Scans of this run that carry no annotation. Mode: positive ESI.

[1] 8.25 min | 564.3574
562.2175 7
549.3401 7
548.3301 26
547.3332 100
538.2154 19
511.2288 8
503.3020 9
493.2036 7
492.2104 11
474.1674 14
364.1323 7
360.1375 8
357.1310 11
356.0627 50
354.2032 8
353.2141 7
353.1208 10
352.0858 11
327.2001 9
311.0748 15
310.0558 7
309.1793 10

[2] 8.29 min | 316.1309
314.1086 29
300.1169 12
299.9919 9
299.0800 11
298.1284 21
296.0519 11
288.0828 7
280.1061 13
279.1144 9
272.0875 11
271.1314 23
270.1206 100
146.0612 10
136.0609 7
132.0829 11
130.0640 28
118.0580 22
115.0410 9
108.0366 8
106.0597 9
91.0459 9
88.0024 7

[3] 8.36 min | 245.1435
154.0712 13
153.0631 5
131.0468 4
125.0664 4
121.0799 9
120.0779 100
112.0235 5
105.0655 6
104.0558 5
103.0515 57
102.0422 3
99.0581 4
98.0529 19
97.0381 4
91.0452 5

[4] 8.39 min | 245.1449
154.0731 13
153.0657 4
137.0697 3
125.0658 5
121.0813 9
120.0784 100
112.0235 4
105.0680 8
104.0540 7
103.0502 72
98.0499 20
97.0399 5
91.0465 7

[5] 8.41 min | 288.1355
271.1288 4
269.1210 6
268.1122 5
196.0674 3
195.0903 7
153.0636 7
146.0571 9
132.0434 23
128.0493 6
126.0706 6
125.0682 100
120.0440 21
119.0563 3
118.0603 15
117.0520 6
115.0463 7
105.0358 4
104.0519 4
103.0477 4
97.0672 5
94.0562 5
91.0451 4

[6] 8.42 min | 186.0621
144.0446 17
143.0800 9
127.9949 17
126.0307 27
124.1516 11
123.0563 9
117.8775 5
116.0445 11
115.0390 18
114.0357 19
113.0257 100
112.1000 7
112.0193 71
111.9408 10
109.0974 7
107.1135 16
103.0323 17
99.9719 17
99.0087 5
98.1354 5
98.0072 30

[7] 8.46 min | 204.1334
160.1104 8
154.0478 4
133.0958 6
128.0593 3
124.0395 5
123.0723 9
122.0938 5
120.0828 5
117.0513 16
115.0489 9
114.0244 6
107.1030 4
106.0574 8
105.0676 100
104.0565 13
103.0525 35
102.0381 13
97.0172 5
94.0505 5
89.0269 9

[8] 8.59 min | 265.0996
265.0974 100
247.0851 1
219.0983 2
207.0911 1
206.0900 4
205.0835 3
185.0762 1
178.0693 1
168.0685 2
167.0627 7
166.0583 1
152.0624 1
141.0487 2
140.0482 15
121.0746 1
120.0788 3
116.0551 1
115.0506 4
103.0515 2

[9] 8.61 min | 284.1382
284.1363 13
267.1141 8
132.0822 4
131.0659 9
130.0640 100
103.0499 22

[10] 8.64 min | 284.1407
284.1382 6
132.0800 4
131.0672 10
130.0636 100
103.0501 17

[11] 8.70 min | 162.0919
130.1690 4
121.0603 11
120.0715 5
105.0662 100
104.0458 6
103.0518 21
93.0577 8

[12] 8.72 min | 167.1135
134.0902 24
124.1260 15
122.0869 37
120.0737 100
110.0328 6
109.0316 14
108.0385 45
107.0545 45
106.0666 25
104.0545 28
103.0552 53
102.0438 42
96.0567 28
95.0670 13
94.0590 26
93.0668 24

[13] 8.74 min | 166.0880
133.0670 18
123.0662 13
121.0794 19
120.0826 41
119.0925 10
118.0547 9
108.1441 4
107.0492 17
106.0716 36
105.0714 18
104.0551 23
103.0487 100
102.0447 24
94.0598 14
93.0603 17

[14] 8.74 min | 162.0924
133.0743 15
122.0915 3
120.0594 24
118.0577 8
117.9572 5
111.1182 5
105.8957 5
105.0681 100
103.0501 18

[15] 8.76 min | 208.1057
135.0900 4
121.0805 10
120.0782 100
104.0540 7
103.0506 70
91.0481 5

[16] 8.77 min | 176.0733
131.0630 18
130.0638 100
129.0398 5
119.0623 4
118.0607 43
117.0525 8
105.0731 5
104.0527 12
103.0519 63
102.0452 14
92.0516 3
91.0468 13

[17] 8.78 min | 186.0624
127.0415 8
126.0348 100
125.0620 4
113.0249 24
112.0194 27
110.0283 3
99.0206 19
97.0045 10

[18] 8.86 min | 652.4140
652.4085 90
650.2061 9
636.3761 36
635.6203 8
635.3688 100
633.1677 7
613.1837 7
548.3218 8
445.2030 7
418.1419 7
416.2226 8
416.1185 8
415.2178 13
414.1833 11
412.1949 16
369.1231 13
364.1297 8
359.1317 15
328.1589 22
327.1494 66
323.1260 10
284.1454 8

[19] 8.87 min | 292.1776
292.1772 100
290.1431 5
276.1669 3
275.1304 4
274.1441 5
274.0837 4
273.1259 3
272.1263 4
243.0661 3
147.0684 3
136.0627 9
131.0666 3
130.0753 4
128.0668 3
110.0493 6
105.0612 4
104.0411 3
103.0524 4
98.0010 3
95.0399 5
94.0383 3
93.0597 3

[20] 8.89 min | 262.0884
260.1579 31
251.1565 34
247.0815 50
241.1489 51
215.1034 32
203.1803 29
202.8208 24
201.0590 46
155.0623 31
151.0423 21
145.0788 77
136.0597 100
129.0672 43
128.1203 39
117.0491 73
105.0703 72
104.0432 32
102.0280 54
101.0324 24
99.0775 32
96.0336 24
92.0570 43

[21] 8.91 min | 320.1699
318.1386 100
304.1422 52
303.1056 33
302.1163 37
301.0934 57
300.0927 19
285.0476 25
284.1353 22
277.1035 22
275.0884 20
272.1407 23
162.0844 38
148.0731 21
136.0607 49
135.0681 23
130.0596 28
121.0455 58
120.0432 27
119.0461 27
105.0632 28
103.0685 40
97.0380 31

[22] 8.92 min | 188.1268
146.0631 29
133.1097 28
130.0605 33
127.0370 64
126.0419 100
118.0830 41
116.0752 34
115.1257 6
115.0562 77
114.9498 8
113.0256 30
112.0210 73
111.0831 31
111.0185 21
100.0191 45
99.0129 31
93.0599 30
91.0479 48
89.0302 39

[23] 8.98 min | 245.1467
154.0741 12
153.0652 6
137.0705 3
125.0677 5
121.0814 10
120.0782 100
105.0653 3
104.0541 5
103.0509 52
98.0533 30
91.0479 5

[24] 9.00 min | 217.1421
157.0744 14
137.1648 10
135.0902 32
132.0582 38
121.0996 28
117.1307 5
117.0534 47
114.9831 23
113.0965 47
107.0544 28
106.0399 35
105.0845 41
104.0549 42
103.0539 100
102.0307 28
100.0436 30
97.0688 34
95.0253 36
94.9847 26
94.0529 35
91.0414 30
81.1080 21

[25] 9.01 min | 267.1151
265.0962 100
254.7903 4
249.1125 5
248.1054 5
205.0956 4
172.0096 5
140.0458 4
133.0972 5
129.0468 4
122.0916 4
121.0605 8
116.0689 5
111.0366 4
110.0736 4
110.0259 3
108.0366 5
105.0519 3
104.0609 7
98.0605 5
94.0270 6
93.0343 4
91.0500 8

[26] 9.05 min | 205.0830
187.0952 8
147.0812 8
142.0760 6
132.0589 7
130.0642 16
130.0060 7
127.0352 6
125.0162 7
122.0911 8
119.0552 12
116.0451 12
115.0573 11
112.9897 7
111.9855 7
107.0264 7
105.0690 100
104.0438 35
103.0501 41
102.9885 8
102.0218 7
95.0532 18
90.0408 7

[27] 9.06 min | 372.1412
372.1446 100
370.1263 13
355.1134 3
354.1475 4
353.1208 2
343.1106 2
342.1886 1
340.1102 2
335.1375 1
326.1224 2
311.1160 2
307.1158 2
283.1045 3
282.0747 2
280.1072 3
279.0826 3
258.0807 2
136.0646 5
111.0378 2
104.0538 1
101.0621 2
91.0481 1

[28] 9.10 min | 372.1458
372.1418 100
370.1305 11
356.1235 2
355.1412 4
354.1606 3
353.1594 2
352.1220 2
340.1157 4
326.1178 3
313.1095 3
312.1373 2
308.1479 2
308.0876 2
297.0736 2
296.0988 2
289.1522 2
281.0437 2
136.0589 4
110.0643 2
105.0647 2
103.0560 2
101.0509 2

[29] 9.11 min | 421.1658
419.1855 9
405.1140 27
404.2627 5
404.1129 100
403.1547 4
386.0921 8
379.1584 6
376.1197 4
357.1082 4
334.1083 4
314.1143 4
305.1371 9
304.1432 11
303.1353 82
302.1076 7
286.1049 5
278.1004 5
265.1055 4
260.0974 4
124.0712 4
120.0720 4
107.0472 4

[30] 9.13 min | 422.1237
422.1238 22
406.1164 3
405.1147 22
404.1125 100
303.1332 7

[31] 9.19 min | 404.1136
402.2305 100
387.1617 77
386.1230 57
385.1831 38
385.0997 36
368.1524 42
367.0889 30
357.1675 54
343.1028 36
341.0886 41
339.1746 33
317.0964 81
316.1042 54
302.1047 32
300.0917 36
284.0857 52
282.1403 56
279.1745 71
278.1132 47
270.1437 54
267.1005 64
136.0672 34

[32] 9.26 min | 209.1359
191.1172 10
164.1258 11
163.1398 9
148.0887 8
135.0891 100
132.0677 9
130.0642 11
123.0894 44
122.0799 23
121.0676 44
120.0706 10
119.0524 8
117.0514 10
114.0944 11
108.0705 23
107.0616 32
106.0593 17
105.0632 9
103.0494 21
98.0520 42
94.0534 15
93.0686 12

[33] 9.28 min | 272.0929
270.0729 6
256.0824 4
255.0859 20
254.0794 100
155.0735 4
154.0630 12
152.0672 4
133.0463 4
132.0477 10
131.0452 5
130.0745 8
129.0628 3
128.0600 12
118.0500 4
117.0606 8
116.0562 5
115.0491 4
107.0424 3
105.0526 4
104.0483 7
103.0474 24
102.0449 4

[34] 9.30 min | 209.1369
135.0870 8
122.0643 5
121.0622 100
107.0676 3
104.0539 5
103.0503 45
102.0437 5
93.0605 3
91.0468 13

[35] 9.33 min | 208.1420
122.0639 8
121.0622 100
104.0534 3
103.0504 30
102.0411 4
93.0633 5
91.0480 11

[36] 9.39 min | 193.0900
149.1065 5
133.0772 7
131.0538 12
123.0830 5
121.1173 4
115.0510 5
111.0578 3
108.0492 7
107.0561 6
106.0745 5
105.0678 100
104.0447 6
103.0574 12
99.0376 5
93.0479 4
91.0503 16

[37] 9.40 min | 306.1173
304.1244 63
289.0965 71
288.1982 100
287.1227 67
286.0639 33
280.1435 43
277.1058 33
275.0197 33
265.1000 33
264.0959 40
257.0450 38
256.0974 31
209.1249 38
145.0781 32
136.0584 33
120.0890 43
118.0608 30
117.0610 30
107.0656 48
106.0622 36
96.0446 47
95.0660 34

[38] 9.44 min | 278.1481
276.1123 40
268.1009 19
262.1150 16
261.1042 28
260.1024 15
136.0553 93
135.1025 14
133.0528 19
132.0719 19
131.0579 17
130.0555 24
129.0688 19
128.0988 17
120.0506 21
119.0330 18
116.0590 15
108.9930 15
103.0514 100
102.0377 14
99.1072 17
94.0362 18
91.0415 26

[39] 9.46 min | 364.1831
364.1870 100
362.1396 51
349.1161 29
348.1401 20
347.1706 37
345.1211 37
330.1256 22
319.1663 60
308.1141 24
303.1014 18
301.1198 17
298.1390 18
291.0899 20
281.1108 18
278.1634 23
277.0964 20
275.1049 25
274.1366 18
273.1285 37
119.0360 32
104.0640 19
103.0410 25

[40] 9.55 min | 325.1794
323.1259 20
309.0869 11
308.1781 11
308.0820 5
307.1608 5
306.1183 11
305.1801 5
297.1691 5
289.1787 9
280.0935 14
279.1322 9
278.1189 10
267.1213 5
262.0553 6
161.0646 5
136.0591 100
120.0780 15
119.0400 14
108.0430 7
105.0736 10
103.0501 23
94.0384 22

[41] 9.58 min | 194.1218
138.1038 4
121.0607 100
107.0551 4
105.0657 21
104.0538 12
103.0506 78
102.0450 10
93.0613 8
91.0495 19

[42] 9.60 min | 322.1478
322.1521 100
320.1877 12
307.0948 5
306.1826 6
305.1823 5
305.0972 7
304.2211 4
304.1165 5
294.0832 5
293.0605 5
285.2038 4
264.1304 5
162.0875 6
135.0652 4
129.0611 5
115.0407 7
111.0105 6
108.0498 7
107.0534 4
105.0663 9
101.0144 4
91.0504 6

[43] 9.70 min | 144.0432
142.2398 9
115.0326 28
113.0454 38
112.6851 14
112.0225 100
81.1589 8

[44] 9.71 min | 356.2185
354.1591 43
340.1263 100
339.1332 32
338.1204 43
336.1116 19
323.1218 25
322.1033 66
321.0874 29
310.0427 20
296.1186 54
295.1214 20
293.1588 20
293.0690 20
283.0655 20
281.0023 19
269.0724 20
260.0942 24
120.0751 30
117.0479 20
116.0638 21
103.0419 19
100.0705 20

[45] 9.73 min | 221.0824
192.0565 8
186.0786 9
177.1494 8
167.0657 12
140.0510 66
139.0454 47
135.0908 49
128.0563 12
123.0703 8
118.0425 11
117.0509 16
116.0459 39
115.0498 100
114.0435 8
113.0401 49
108.0534 8
107.0534 13
106.0608 15
105.0610 23
104.0573 15
94.0573 8
93.0515 10

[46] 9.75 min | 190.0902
171.0932 4
156.9630 5
156.0679 3
144.0746 3
128.0559 4
122.1130 4
120.0875 6
118.0709 4
117.0644 17
106.0717 3
105.0657 100
103.0469 17
102.0424 6
101.0426 5
94.0511 6
91.0457 8

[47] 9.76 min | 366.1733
366.1735 100
364.1848 14
351.1044 4
350.1414 6
349.1427 7
348.1601 18
347.1455 4
322.0901 4
321.1664 4
319.1216 5
318.1144 4
310.0412 4
305.1613 4
304.1239 5
303.1579 5
291.0955 4
279.1124 7
273.1227 4
252.0865 4
136.0590 5
122.0667 4
105.0640 4

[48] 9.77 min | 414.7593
413.1771 95
412.2148 47
412.1178 33
399.1470 31
398.1788 45
396.2081 100
396.0882 28
395.1812 50
389.1326 35
368.1034 32
357.0940 35
354.1560 30
298.1118 46
296.1266 27
288.1313 38
287.1257 36
282.0821 31
277.0958 45
270.1327 37
120.0444 37
115.0498 41
105.0639 66

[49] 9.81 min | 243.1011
216.0697 4
145.0733 7
131.0614 3
130.0587 12
129.0505 3
128.0497 4
118.0623 25
117.0521 8
116.0479 27
105.0548 3
104.0469 31
103.0496 100
102.0400 8
91.0477 13

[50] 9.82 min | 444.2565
444.2520 100
442.2526 14
429.1509 6
428.2491 8
426.2037 5
381.1185 7
378.0906 6
356.1159 7
338.1214 7
328.1205 6
317.1340 5
313.0492 6
312.0673 6
311.0666 15
310.1068 6
309.1335 9
308.0977 7
296.0786 6
270.1016 6
136.0569 11
129.0507 6
121.0670 6

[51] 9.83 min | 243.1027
172.0867 3
157.0715 3
145.0758 5
130.0619 14
128.0472 5
119.0565 3
118.0626 24
117.0521 8
116.0487 31
105.0623 4
104.0486 27
103.0510 100
102.0393 4
91.0478 9

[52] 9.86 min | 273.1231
273.1249 100
271.1453 8
271.0728 11
259.0858 47
258.0818 27
256.1058 19
255.1144 34
254.0801 17
163.0468 9
153.0551 8
143.0550 10
133.0788 11
130.0619 11
127.0737 8
124.0539 13
119.0367 8
115.0449 11
113.0486 8
102.0524 9
100.0707 8
99.0147 9
97.0484 10

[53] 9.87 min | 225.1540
199.1257 37
183.0923 26
181.0777 24
155.0707 35
154.0583 100
152.0905 28
138.0242 40
132.0569 37
131.0620 53
130.0643 24
129.0549 44
126.9590 25
117.0479 33
116.0511 25
115.0515 80
107.0833 29
104.0605 47
103.0548 71
98.0471 29
97.0833 24
96.0408 65
91.0466 27

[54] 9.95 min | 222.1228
106.0690 10
105.0675 100
104.0505 4
103.0493 25

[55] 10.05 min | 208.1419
139.0923 4
138.0853 7
135.1075 4
132.0809 3
131.0814 3
122.0829 10
121.0608 100
109.0266 7
107.0551 3
106.0680 11
105.0685 58
104.0612 10
103.1207 4
103.0496 97
102.0432 8
93.0627 8
91.0492 15

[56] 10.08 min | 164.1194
122.0928 5
106.0707 28
105.0676 100
104.0541 4
103.0508 28

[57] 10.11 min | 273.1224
271.1188 20
258.0585 7
256.1103 5
255.1081 82
170.1031 10
150.9781 4
138.0072 8
126.0298 22
121.0696 19
117.0736 11
115.0814 15
111.0724 23
110.0548 100
107.0551 23
105.0692 43
95.0568 11
91.9925 3
91.0493 8

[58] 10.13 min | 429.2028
429.1967 11
427.2430 8
412.2010 16
411.1860 100
393.1768 11
383.1441 7
381.1004 4
316.1572 12
292.1447 12
275.1491 4
265.1390 9
265.0219 5
264.1516 34
260.1528 5
136.0416 4
110.0607 5
108.0424 17
106.0703 6
105.0686 96
104.0595 5
103.0517 18
97.9749 5

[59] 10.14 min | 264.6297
263.0982 23
261.9900 8
135.1031 28
130.0650 26
126.0691 5
121.0555 35
105.0747 100
104.9441 8
104.0094 32
103.0417 26
100.0712 22

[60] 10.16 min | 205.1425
167.1037 5
164.1278 15
122.0926 14
109.0351 14
105.0683 100
103.0451 37
95.0114 14

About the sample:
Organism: Niallia circulans
Mass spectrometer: micrOTOF-Q II
Preparation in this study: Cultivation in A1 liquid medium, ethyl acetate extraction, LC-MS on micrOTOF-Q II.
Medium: A1 liquid medium
Extract: ethyl acetate
Material: culture extract
Title: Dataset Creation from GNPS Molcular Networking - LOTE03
